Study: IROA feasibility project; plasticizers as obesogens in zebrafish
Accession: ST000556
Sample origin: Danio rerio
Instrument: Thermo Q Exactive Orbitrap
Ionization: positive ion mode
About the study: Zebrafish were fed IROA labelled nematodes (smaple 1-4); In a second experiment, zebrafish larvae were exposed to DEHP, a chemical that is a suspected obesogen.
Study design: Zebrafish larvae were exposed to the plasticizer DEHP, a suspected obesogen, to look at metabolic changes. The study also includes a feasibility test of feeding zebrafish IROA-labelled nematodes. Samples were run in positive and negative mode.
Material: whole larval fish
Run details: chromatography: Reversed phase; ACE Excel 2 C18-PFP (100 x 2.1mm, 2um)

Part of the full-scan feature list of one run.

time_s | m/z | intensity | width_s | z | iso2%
451 | 156.042 | 2.4e5 | 14 | - | -
451 | 170.081 | 7.5e4 | 2 | - | -
451 | 197.078 | 9.5e4 | 2 | - | -
451 | 99.044 | 5.3e4 | 2 | - | -
451 | 119.013 | 5.8e4 | 47 | - | -
451 | 157.086 | 4.4e4 | 3 | - | -
452 | 74.060 | 1.5e5 | 7 | 1 | -
452 | 349.183 | 1.2e5 | 2 | 1 | -
452 | 327.200 | 1.0e5 | 2 | 1 | -
452 | 159.065 | 7.0e4 | 2 | - | -
452 | 125.059 | 5.6e4 | 3 | - | -
452 | 239.125 | 4.6e4 | 2 | - | -
452 | 89.507 | 2.1e5 | 16 | - | -
452 | 82.022 | 1.5e5 | 11 | - | -
452 | 194.174 | 1.1e5 | 9 | - | -
453 | 171.065 | 9.2e4 | 2 | 1 | -
453 | 123.049 | 8.8e4 | 1 | - | -
453 | 83.037 | 7.4e4 | 3 | - | -
453 | 236.110 | 5.8e4 | 3 | 1 | -
453 | 244.129 | 1.3e5 | 3 | - | -
453 | 228.133 | 2.0e5 | 2 | - | -
453 | 220.116 | 1.0e5 | 2 | 1 | -
453 | 138.122 | 6.5e4 | 2 | - | -
453 | 132.102 | 6.5e4 | 2 | - | -
454 | 150.120 | 7.4e4 | 9 | - | -
454 | 123.554 | 7.2e4 | 9 | - | -
454 | 151.086 | 5.4e4 | 2 | - | -
454 | 196.037 | 8.6e4 | 2 | 2 | -
454 | 316.066 | 5.9e4 | 2 | - | -
454 | 116.107 | 5.3e4 | 3 | - | -
454 | 97.534 | 4.5e4 | 14 | - | -
454 | 187.031 | 6.1e4 | 2 | - | -
454 | 207.545 | 5.7e4 | 2 | - | -
454 | 94.546 | 5.0e4 | 47 | - | -
455 | 74.060 | 1.6e5 | 2 | - | -
455 | 117.091 | 1.1e5 | 9 | - | -
455 | 215.124 | 9.0e4 | 4 | - | -
455 | 131.106 | 1.3e5 | 9 | - | -
455 | 243.182 | 5.7e4 | 3 | 2 | -
455 | 90.548 | 9.9e4 | 14 | - | -
455 | 83.037 | 7.1e4 | 2 | - | -
455 | 187.126 | 7.0e4 | 386 | - | -
455 | 230.150 | 5.0e4 | 2 | - | -
455 | 102.061 | 5.0e4 | 13 | - | -
456 | 186.019 | 4.9e4 | 14 | - | -
456 | 166.144 | 8.2e4 | 10 | - | -
456 | 102.005 | 4.8e4 | 3 | - | -
456 | 73.065 | 1.3e5 | 9 | - | -
456 | 83.038 | 5.8e4 | 2 | - | -
456 | 94.521 | 4.6e4 | 15 | - | -
456 | 169.086 | 3.5e5 | 2 | 1 | -
456 | 82.022 | 1.5e5 | 3 | - | -
456 | 209.078 | 1.5e5 | 2 | 1 | -
456 | 204.122 | 7.8e4 | 2 | - | -
456 | 109.065 | 4.6e4 | 2 | - | -
457 | 90.506 | 6.4e4 | 8 | - | -
458 | 264.141 | 7.9e4 | 2 | 1 | -
458 | 103.031 | 5.9e4 | 16 | - | -
458 | 195.099 | 5.3e4 | 2 | - | -
458 | 218.984 | 4.8e4 | 15 | - | -
458 | 313.162 | 1.6e5 | 1 | 1 | -
458 | 225.108 | 6.2e4 | 1 | - | -
458 | 97.028 | 5.7e4 | 1 | - | -
458 | 84.064 | 2.7e5 | 1 | - | -
458 | 99.557 | 4.9e4 | 5 | - | -
458 | 100.533 | 4.3e4 | 2 | - | -
458 | 133.084 | 4.3e4 | 1 | - | -
459 | 108.536 | 2.1e5 | 3 | - | -
459 | 292.067 | 2.0e5 | 2 | - | -
459 | 82.022 | 9.8e4 | 1 | - | -
459 | 229.091 | 9.2e4 | 2 | - | -
459 | 163.115 | 8.1e4 | 1 | - | -
459 | 461.188 | 6.3e4 | 3 | - | -
459 | 117.066 | 5.7e4 | 1 | - | -
459 | 75.030 | 1.6e5 | 1 | - | -
459 | 154.087 | 9.4e4 | 2 | - | -
459 | 164.561 | 9.4e4 | 3 | - | -
459 | 79.520 | 8.3e4 | 3 | - | -
459 | 173.079 | 7.5e4 | 1 | - | -
459 | 76.030 | 2.8e5 | 1 | - | -
459 | 246.073 | 2.6e5 | 2 | - | -
459 | 153.054 | 2.2e5 | 2 | - | -
459 | 422.237 | 1.7e5 | 2 | - | -
459 | 453.241 | 1.1e5 | 2 | - | -
459 | 99.055 | 1.0e5 | 520 | - | -
459 | 415.224 | 3.5e5 | 1 | 1 | -
459 | 153.105 | 3.1e5 | 2 | - | -
459 | 147.099 | 2.7e5 | 2 | - | -
459 | 119.071 | 2.7e5 | 2 | - | -
459 | 146.091 | 1.8e5 | 2 | - | -
459 | 221.119 | 1.3e5 | 2 | - | -
459 | 445.222 | 1.2e5 | 2 | - | -
459 | 168.121 | 1.2e5 | 2 | - | -
459 | 156.561 | 7.6e4 | 2 | - | -
459 | 159.092 | 7.2e4 | 1 | - | -
459 | 130.065 | 4.2e4 | 2 | - | -
459 | 300.086 | 3.4e5 | 3 | - | -
459 | 163.095 | 2.9e5 | 2 | - | -
459 | 111.541 | 2.9e5 | 3 | - | -
459 | 430.258 | 2.7e5 | 1 | - | -
459 | 197.101 | 2.7e5 | 2 | - | -
459 | 232.129 | 2.5e5 | 2 | - | -
459 | 117.056 | 2.2e5 | 2 | - | -
459 | 200.104 | 2.1e5 | 2 | - | -
459 | 181.097 | 2.1e5 | 2 | - | -
459 | 124.083 | 2.0e5 | 2 | - | -
459 | 420.223 | 1.7e5 | 1 | - | -
459 | 224.111 | 1.7e5 | 2 | - | -
459 | 140.107 | 1.2e5 | 1 | - | -
459 | 138.091 | 1.2e5 | 2 | - | -
459 | 152.098 | 1.0e5 | 2 | - | -
459 | 91.542 | 9.2e4 | 2 | - | -
459 | 88.525 | 8.8e4 | 2 | - | -
459 | 144.048 | 8.4e4 | 2 | - | -
459 | 124.076 | 4.9e4 | 1 | - | -
460 | 227.079 | 3.0e5 | 2 | - | -
460 | 148.057 | 2.6e5 | 2 | - | -
460 | 168.571 | 2.0e5 | 2 | - | -
460 | 227.129 | 1.9e5 | 1 | - | -
460 | 260.098 | 1.5e5 | 2 | - | -
460 | 211.117 | 1.2e5 | 2 | - | -
460 | 235.106 | 1.1e5 | 1 | - | -
460 | 358.204 | 1.0e5 | 2 | - | -
460 | 268.126 | 1.0e5 | 2 | - | -
460 | 168.093 | 1.0e5 | 2 | - | -
460 | 193.142 | 8.7e4 | 3 | - | -
460 | 252.078 | 7.4e4 | 2 | - | -
460 | 248.122 | 1.1e5 | 2 | - | -
460 | 469.206 | 7.1e4 | 2 | - | -
460 | 183.140 | 6.2e4 | 1 | - | -
460 | 99.014 | 1.2e5 | 9 | - | -
460 | 395.410 | 8.9e4 | 63 | - | -
460 | 173.030 | 6.3e4 | 132 | - | -
460 | 108.517 | 5.6e4 | 3 | - | -
460 | 117.091 | 4.8e4 | 1 | - | -
460 | 84.057 | 6.1e4 | 3 | - | -
460 | 81.014 | 6.0e4 | 3 | - | -
460 | 225.109 | 4.5e4 | 1 | - | -
461 | 89.507 | 2.2e5 | 6 | - | -
461 | 244.129 | 1.3e5 | 1 | - | -
461 | 100.529 | 8.4e4 | 5 | - | -
461 | 113.035 | 7.1e4 | 3 | - | -
461 | 299.146 | 6.2e4 | 1 | - | -
461 | 177.957 | 5.4e4 | 49 | - | -
461 | 236.111 | 5.1e4 | 2 | - | -
461 | 164.994 | 4.4e4 | 38 | - | -
461 | 230.150 | 4.3e4 | 2 | - | -
461 | 102.060 | 4.4e4 | 3 | - | -
461 | 257.148 | 4.4e4 | 1 | - | -
461 | 83.536 | 9.6e4 | 9 | - | -
462 | 100.029 | 1.9e5 | 257 | - | -
462 | 90.503 | 9.7e4 | 5 | - | -
462 | 281.135 | 8.7e4 | 2 | 1 | -
462 | 90.548 | 8.7e4 | 2 | - | -
462 | 102.006 | 5.1e4 | 5 | - | -
463 | 388.252 | 2.7e5 | 2 | 1 | 4
463 | 124.076 | 2.2e5 | 2 | 1 | -
463 | 264.141 | 1.2e5 | 2 | 1 | -
463 | 393.208 | 7.7e4 | 2 | - | -
463 | 77.999 | 7.0e4 | 8 | - | -
463 | 371.226 | 6.4e4 | 2 | - | -
463 | 139.111 | 6.4e4 | 2 | - | -
463 | 195.968 | 4.2e4 | 49 | - | -
463 | 272.159 | 1.3e5 | 2 | - | -
463 | 83.517 | 6.2e4 | 4 | - | -
463 | 215.124 | 9.0e4 | 2 | - | -
464 | 329.156 | 8.3e4 | 4 | 1 | -
464 | 83.536 | 8.1e4 | 2 | - | -
465 | 111.117 | 1.4e5 | 2 | 1 | -
465 | 90.549 | 9.7e4 | 8 | - | -
465 | 281.136 | 7.1e4 | 2 | - | -
465 | 102.060 | 5.5e4 | 6 | - | -
465 | 70.514 | 5.3e4 | 16 | - | -
466 | 103.031 | 6.5e4 | 7 | 1 | -
466 | 77.999 | 5.5e4 | 3 | - | -
466 | 190.993 | 4.9e4 | 49 | - | -
466 | 157.086 | 4.5e4 | 3 | - | -
466 | 223.093 | 4.3e4 | 6 | - | -
466 | 145.086 | 4.9e4 | 2 | - | -
467 | 102.007 | 5.6e4 | 9 | - | -
467 | 96.526 | 4.8e4 | 12 | - | -
467 | 294.191 | 1.5e5 | 2 | 2 | -
467 | 243.182 | 1.5e5 | 5 | 2 | -
468 | 83.536 | 9.3e4 | 10 | - | -
468 | 253.140 | 7.0e4 | 2 | - | -
468 | 90.504 | 9.8e4 | 8 | - | -
469 | 198.710 | 1.6e5 | 83 | - | -
469 | 88.521 | 4.2e4 | 36 | - | -
469 | 250.126 | 1.7e5 | 2 | 1 | -
469 | 91.524 | 1.3e5 | 12 | - | -
469 | 204.138 | 4.8e4 | 3 | - | -
469 | 240.133 | 6.4e4 | 2 | - | -
470 | 402.231 | 4.4e4 | 2 | - | -
471 | 90.548 | 1.0e5 | 8 | - | -
471 | 127.075 | 9.7e4 | 3 | - | -
471 | 77.999 | 6.2e4 | 4 | - | -
471 | 158.096 | 3.6e5 | 3 | 1 | -
471 | 125.059 | 8.5e4 | 13 | - | -
472 | 143.070 | 9.8e4 | 2 | - | -
472 | 141.044 | 8.9e4 | 2 | - | -
